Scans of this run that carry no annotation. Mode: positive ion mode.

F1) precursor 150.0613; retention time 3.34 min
msms = {77.042: 8, 82.039: 6, 89.018: 12, 95.084: 6, 105.007: 8, 105.035: 100, 106.034: 10, 126.973: 8, 131.972: 8, 132.000: 5, 132.093: 5, 136.960: 5, 150.062: 48}

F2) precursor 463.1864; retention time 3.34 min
msms = {86.098: 6, 87.100: 5, 123.077: 4, 128.075: 5, 149.058: 5, 172.098: 4, 188.074: 4, 202.148: 6, 241.161: 5, 248.919: 5, 256.027: 7, 263.108: 5, 337.111: 7, 337.256: 10, 341.159: 5, 363.983: 5, 367.165: 5, 403.028: 6, 403.451: 4, 453.694: 5, 460.682: 4, 463.183: 100}

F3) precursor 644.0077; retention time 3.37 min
msms = {127.037: 9, 149.059: 23, 185.929: 8, 197.095: 10, 223.114: 9, 295.081: 8, 315.124: 8, 318.081: 8, 337.115: 9, 355.102: 10, 389.051: 13, 420.806: 9, 455.945: 8, 479.983: 9, 562.012: 9, 596.664: 9, 601.891: 8, 602.020: 11, 603.024: 9, 638.580: 8, 641.003: 35, 644.011: 100}

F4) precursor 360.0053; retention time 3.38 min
msms = {95.055: 6, 105.032: 17, 106.040: 7, 122.026: 5, 147.118: 6, 149.053: 5, 151.106: 5, 160.057: 6, 163.076: 100, 164.080: 7, 175.148: 5, 178.018: 8, 211.158: 6, 215.032: 5, 243.943: 6, 247.055: 6, 303.125: 5, 324.108: 5, 327.029: 5, 343.165: 5, 349.005: 11, 353.879: 7}

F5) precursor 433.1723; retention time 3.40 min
msms = {110.072: 9, 123.080: 6, 124.007: 6, 134.087: 7, 142.990: 10, 149.032: 7, 150.061: 6, 156.009: 6, 159.117: 6, 163.080: 6, 198.996: 7, 208.055: 7, 218.045: 9, 219.017: 6, 245.941: 8, 261.081: 11, 273.836: 7, 293.209: 7, 341.966: 12, 390.482: 9, 408.029: 6, 433.169: 100}

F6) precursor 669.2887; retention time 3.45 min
msms = {175.084: 10, 221.054: 12, 228.097: 9, 257.187: 11, 279.039: 13, 280.048: 10, 319.057: 10, 337.098: 12, 352.122: 10, 379.415: 10, 409.066: 13, 410.219: 10, 457.236: 15, 463.187: 10, 475.992: 12, 497.094: 12, 498.362: 10, 522.011: 10, 621.967: 10, 622.029: 100, 623.031: 20, 646.290: 17}

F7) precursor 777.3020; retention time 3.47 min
msms = {177.087: 6, 271.104: 6, 293.113: 8, 391.081: 7, 398.165: 6, 405.167: 7, 415.510: 5, 463.184: 100, 464.185: 31, 465.185: 9, 478.688: 7, 509.219: 6, 515.738: 6, 542.588: 11, 544.678: 7, 625.556: 6, 629.602: 6, 671.687: 7, 674.272: 6, 698.027: 6, 775.197: 6, 775.344: 6}

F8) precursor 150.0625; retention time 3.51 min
msms = {105.035: 100, 105.120: 7, 109.966: 7, 110.083: 8, 114.027: 9, 122.021: 5, 132.000: 6, 145.047: 10, 150.062: 94}

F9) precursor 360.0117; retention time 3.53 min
msms = {104.055: 6, 105.032: 10, 149.061: 6, 163.075: 100, 164.066: 8, 169.958: 5, 184.138: 5, 215.023: 5, 230.085: 7, 261.013: 6, 261.036: 5, 270.107: 6, 273.037: 5, 276.973: 7, 297.143: 5, 302.145: 6, 314.188: 7, 328.994: 7, 343.091: 5, 344.168: 7, 350.187: 9, 357.204: 5}

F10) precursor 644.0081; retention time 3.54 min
msms = {91.057: 5, 119.082: 5, 187.084: 5, 252.069: 6, 265.951: 7, 281.017: 6, 299.106: 5, 302.035: 5, 315.130: 6, 320.182: 6, 329.187: 6, 334.091: 10, 368.139: 5, 455.996: 5, 466.100: 6, 485.030: 6, 528.294: 6, 602.022: 14, 622.024: 9, 641.005: 15, 641.359: 17, 644.006: 100}

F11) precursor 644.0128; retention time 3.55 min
msms = {124.001: 6, 149.058: 21, 159.096: 7, 185.024: 5, 190.049: 5, 237.074: 5, 263.020: 5, 269.110: 5, 282.084: 7, 313.268: 5, 317.118: 5, 337.109: 10, 341.064: 5, 408.059: 6, 510.759: 5, 580.167: 6, 581.985: 5, 602.040: 13, 623.045: 6, 641.009: 13, 641.348: 7, 644.008: 100}

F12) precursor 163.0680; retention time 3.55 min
msms = {75.027: 12, 95.047: 18, 95.085: 12, 105.033: 100, 115.866: 11, 119.044: 13, 133.019: 10, 145.062: 17, 145.110: 15, 148.088: 17, 149.064: 15}

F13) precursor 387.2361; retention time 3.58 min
msms = {130.081: 15, 149.055: 17, 169.996: 16, 186.931: 11, 204.080: 13, 233.067: 11, 250.039: 18, 290.737: 13, 310.226: 11, 327.961: 11, 334.077: 13, 343.135: 18, 344.151: 19, 353.140: 13, 363.164: 11, 364.201: 14, 366.999: 14, 369.020: 11, 371.249: 13, 371.300: 12, 385.211: 11, 387.232: 100}

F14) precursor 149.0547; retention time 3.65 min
msms = {81.017: 4, 95.047: 7, 105.033: 100, 130.079: 4, 137.058: 4, 144.984: 4}

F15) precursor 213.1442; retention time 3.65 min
msms = {76.928: 9, 84.960: 7, 98.976: 8, 105.003: 6, 105.034: 12, 106.039: 6, 134.011: 6, 150.066: 9, 166.996: 9, 182.935: 7, 189.023: 7, 192.009: 10, 195.115: 7, 213.145: 100}

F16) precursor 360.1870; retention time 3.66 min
msms = {105.034: 12, 106.036: 6, 163.074: 100, 164.080: 21, 166.089: 4, 212.995: 3, 234.164: 4, 300.118: 5, 305.946: 3, 315.149: 4, 329.020: 3, 339.191: 4, 349.682: 4}

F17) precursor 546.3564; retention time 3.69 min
msms = {89.062: 10, 110.071: 17, 156.077: 18, 234.078: 10, 244.028: 9, 256.105: 10, 277.130: 9, 285.060: 9, 294.251: 9, 311.034: 10, 318.188: 10, 337.102: 100, 337.262: 20, 338.106: 50, 357.079: 10, 371.223: 9, 390.086: 9, 446.999: 14, 479.193: 9, 492.326: 12, 510.345: 10, 546.348: 90}

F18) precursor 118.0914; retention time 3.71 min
msms = {118.086: 100, 118.121: 13}

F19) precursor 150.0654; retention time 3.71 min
msms = {91.048: 13, 105.034: 100, 105.964: 7, 106.035: 24, 110.010: 8, 121.979: 11, 124.068: 9, 125.941: 10, 128.052: 10, 137.018: 11, 147.888: 7}

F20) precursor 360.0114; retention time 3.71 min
msms = {105.033: 42, 116.988: 6, 120.996: 6, 130.047: 6, 135.103: 6, 145.050: 7, 163.073: 100, 164.081: 13, 175.062: 6, 194.042: 7, 208.076: 7, 225.043: 6, 225.135: 6, 232.032: 8, 235.180: 7, 272.892: 6, 301.114: 6, 307.338: 7, 326.964: 7, 327.073: 7, 338.802: 9, 358.039: 8}

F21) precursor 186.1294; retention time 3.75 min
msms = {75.029: 9, 84.959: 6, 94.033: 7, 95.008: 8, 118.944: 6, 118.965: 9, 123.077: 9, 127.094: 13, 128.952: 15, 135.065: 5, 144.970: 8, 162.010: 7, 163.115: 75, 163.940: 9, 167.144: 11, 169.084: 6, 177.014: 9, 181.125: 100, 181.951: 7, 182.065: 10, 186.132: 7}

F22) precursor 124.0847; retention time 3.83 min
msms = {79.054: 6, 83.055: 4, 97.072: 7, 99.937: 4, 107.056: 6, 110.041: 6, 124.088: 100}

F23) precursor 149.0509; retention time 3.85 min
msms = {105.034: 100, 106.040: 6, 107.047: 6}

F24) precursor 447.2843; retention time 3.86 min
msms = {127.117: 73, 144.079: 59, 152.107: 75, 155.053: 73, 157.000: 91, 177.057: 77, 186.969: 59, 204.973: 64, 221.945: 75, 240.155: 68, 285.066: 73, 298.065: 70, 334.098: 91, 337.105: 59, 342.177: 66, 374.023: 66, 390.958: 66, 395.239: 61, 395.694: 66, 407.055: 100, 430.275: 59, 445.224: 86}

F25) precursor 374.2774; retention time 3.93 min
msms = {81.068: 9, 93.072: 8, 131.031: 5, 149.058: 28, 159.114: 9, 167.106: 4, 199.150: 8, 211.143: 5, 213.162: 10, 214.174: 7, 215.178: 8, 227.179: 11, 229.094: 4, 265.950: 4, 302.921: 4, 314.213: 4, 349.017: 9, 355.261: 100, 356.221: 5, 356.268: 27, 357.269: 6, 374.281: 8}

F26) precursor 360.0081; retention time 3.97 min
msms = {80.950: 4, 84.047: 4, 105.034: 15, 139.107: 4, 144.097: 4, 149.059: 4, 155.146: 4, 162.999: 5, 163.076: 100, 164.078: 13, 209.030: 6, 231.026: 3, 232.169: 5, 232.993: 4, 243.870: 4, 249.062: 4, 258.010: 3, 271.066: 3, 297.045: 4, 329.138: 5, 335.201: 4, 358.256: 25}

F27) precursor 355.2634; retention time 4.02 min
msms = {81.069: 74, 119.084: 60, 131.084: 77, 137.136: 64, 143.088: 100, 173.987: 66, 180.138: 68, 185.138: 68, 196.123: 74, 197.014: 72, 199.149: 85, 207.136: 79, 208.898: 79, 225.114: 77, 254.200: 98, 269.157: 64, 289.212: 70, 305.133: 60, 329.916: 57, 331.144: 57, 334.674: 81, 353.266: 68}

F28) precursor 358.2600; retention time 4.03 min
msms = {81.071: 14, 83.059: 7, 95.088: 8, 105.035: 7, 122.026: 6, 132.078: 6, 147.115: 9, 153.085: 6, 155.134: 6, 156.103: 6, 159.085: 6, 163.076: 100, 211.131: 6, 221.993: 6, 258.229: 8, 275.121: 11, 298.848: 8, 339.237: 18, 344.056: 7, 349.669: 8, 356.288: 9, 358.255: 75}

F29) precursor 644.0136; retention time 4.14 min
msms = {120.987: 4, 136.076: 4, 149.060: 18, 159.016: 5, 278.117: 4, 289.005: 4, 332.027: 4, 337.110: 9, 338.093: 5, 350.923: 4, 374.091: 4, 517.304: 4, 518.008: 7, 546.744: 5, 574.794: 5, 576.477: 4, 602.029: 8, 641.002: 14, 641.381: 5, 641.518: 6, 641.755: 6, 644.014: 100}

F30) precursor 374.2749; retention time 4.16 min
msms = {97.103: 10, 118.144: 11, 119.087: 17, 147.115: 25, 149.059: 25, 151.109: 14, 157.102: 13, 159.114: 16, 199.147: 12, 211.144: 12, 222.164: 17, 229.925: 10, 245.152: 10, 247.171: 12, 260.167: 11, 276.955: 10, 320.250: 13, 337.252: 14, 349.006: 10, 355.261: 100, 356.267: 34, 357.259: 12}

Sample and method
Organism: Homo sapiens
Instrument: impact
Extract: ethanol-water (9:1)
Material: feces
Time: day 12
Method: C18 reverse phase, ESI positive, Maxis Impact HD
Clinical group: healthy
Project: Malawi Legume Study
Repository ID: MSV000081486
